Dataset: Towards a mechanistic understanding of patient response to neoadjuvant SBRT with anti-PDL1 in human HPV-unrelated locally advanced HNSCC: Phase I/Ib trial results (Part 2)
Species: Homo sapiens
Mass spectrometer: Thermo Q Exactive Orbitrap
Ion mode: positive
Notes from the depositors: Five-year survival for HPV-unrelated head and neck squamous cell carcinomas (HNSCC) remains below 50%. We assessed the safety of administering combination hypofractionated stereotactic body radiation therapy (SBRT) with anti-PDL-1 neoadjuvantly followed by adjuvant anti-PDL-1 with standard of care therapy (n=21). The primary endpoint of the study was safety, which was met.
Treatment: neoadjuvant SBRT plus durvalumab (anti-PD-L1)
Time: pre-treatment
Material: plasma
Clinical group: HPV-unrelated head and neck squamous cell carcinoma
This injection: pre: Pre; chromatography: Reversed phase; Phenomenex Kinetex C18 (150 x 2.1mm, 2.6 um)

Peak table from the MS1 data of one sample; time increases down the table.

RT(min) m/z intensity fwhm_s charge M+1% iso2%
4.07 84.057 3.6e5 2 - - -
4.08 197.992 2.8e5 15 - - -
4.08 72.937 2.1e5 2 - - -
4.08 114.518 6.7e4 3 - - -
4.08 201.991 2.0e5 11 - - -
4.08 133.033 1.8e5 2 - - -
4.08 276.896 1.6e5 15 - - -
4.08 217.954 1.4e5 7 - - -
4.08 121.971 8.3e4 16 - - -
4.08 238.462 8.1e4 4 - - -
4.08 190.050 6.7e4 14 - - -
4.08 134.530 6.6e4 4 - - -
4.08 237.954 6.0e4 13 - - -
4.08 236.957 5.8e4 3 - - -
4.09 125.038 6.1e4 12 - - -
4.09 151.980 4.9e4 2 - - -
4.09 302.921 4.5e4 6 - - -
4.10 156.966 1.9e5 21 - - -
4.10 185.115 1.6e5 17 - - -
4.10 164.995 1.3e5 15 - - -
4.10 164.001 6.6e4 13 - - -
4.10 187.960 6.2e4 9 - - -
4.10 129.536 6.0e4 6 - - -
4.10 117.028 1.7e5 5 - - -
4.10 217.998 1.1e5 17 - - -
4.10 357.008 4.5e4 3 - - -
4.10 112.987 4.3e4 3 - - -
4.11 204.967 8.3e4 14 - - -
4.11 123.532 7.6e4 5 - - -
4.11 180.034 5.9e4 11 - - -
4.11 171.985 5.8e4 3 - - -
4.11 208.029 4.4e4 3 - - -
4.12 187.981 4.3e4 4 - - -
4.12 68.993 3.5e5 4 - - -
4.13 205.045 1.6e5 13 - - -
4.13 161.003 1.6e5 17 - - -
4.13 204.024 1.6e5 13 - - -
4.13 191.993 9.0e4 15 - - -
4.13 149.966 8.7e4 11 - - -
4.13 94.547 6.9e4 9 - - -
4.13 209.003 5.2e4 3 - - -
4.13 193.006 5.0e4 8 - - -
4.14 189.959 2.7e5 16 - - -
4.14 188.998 1.7e5 12 - - -
4.14 214.003 1.5e5 19 - - -
4.14 189.997 1.4e5 14 - - -
4.14 162.002 1.4e5 17 - - -
4.14 307.889 1.3e5 13 - - -
4.14 163.998 1.2e5 15 - - -
4.14 236.938 9.8e4 18 - - -
4.14 303.883 9.7e4 3 - - -
4.14 277.965 6.2e4 10 - - -
4.14 278.896 5.9e4 2 - - -
4.14 112.987 5.5e4 5 - - -
4.14 181.033 5.4e4 10 - - -
4.14 180.964 4.7e4 3 - - -
4.14 202.973 4.7e4 5 - - -
4.14 142.123 5.8e4 6 - - -
4.14 275.888 5.0e4 2 - - -
4.14 192.061 4.6e4 3 - - -
4.14 217.985 4.1e4 8 - - -
4.15 175.492 4.9e4 3 - - -
4.16 156.981 7.6e4 15 - - -
4.16 101.011 3.5e4 2 - - -
4.16 84.057 2.6e5 2 - - -
4.16 120.025 2.2e5 1 - - -
4.17 138.991 9.1e4 3 - - -
4.17 230.982 8.0e4 14 - - -
4.17 168.016 4.2e4 4 - - -
4.17 298.941 4.2e4 3 - - -
4.17 354.285 4.0e4 5 - - -
4.17 290.912 3.2e4 6 - - -
4.19 113.007 5.5e4 6 - - -
4.20 194.096 4.3e4 4 - - -
4.20 247.467 4.1e4 4 - - -
4.20 132.048 3.4e4 3 - - -
4.20 112.987 4.0e4 3 - - -
4.22 184.018 4.0e4 5 - - -
4.22 172.152 3.4e4 6 - - -
4.22 354.011 1.6e5 35 - - -
4.23 278.897 5.4e4 14 - - -
4.23 287.980 4.1e4 4 - - -
4.24 236.956 5.8e4 26 - - -
4.24 81.070 3.6e4 2 - - -
4.24 285.868 3.4e4 1 - - -
4.24 128.971 3.8e4 9 - - -
4.24 153.033 3.7e4 40 - - -
4.24 168.016 3.2e4 4 - - -
4.24 132.102 2.8e4 3 - - -
4.24 206.988 2.7e4 2 - - -
4.25 355.011 8.0e4 29 - - -
4.25 357.008 4.9e4 28 - - -
4.25 142.123 3.5e4 14 - - -
4.25 127.073 3.3e4 4 - - -
4.26 101.011 4.4e4 10 - - -
4.26 181.996 3.3e4 2 - - -
4.27 297.897 4.1e4 3 - - -
4.28 159.006 3.9e4 33 - - -
4.28 199.180 4.4e4 8 - - -
4.28 332.916 4.1e4 9 - - -
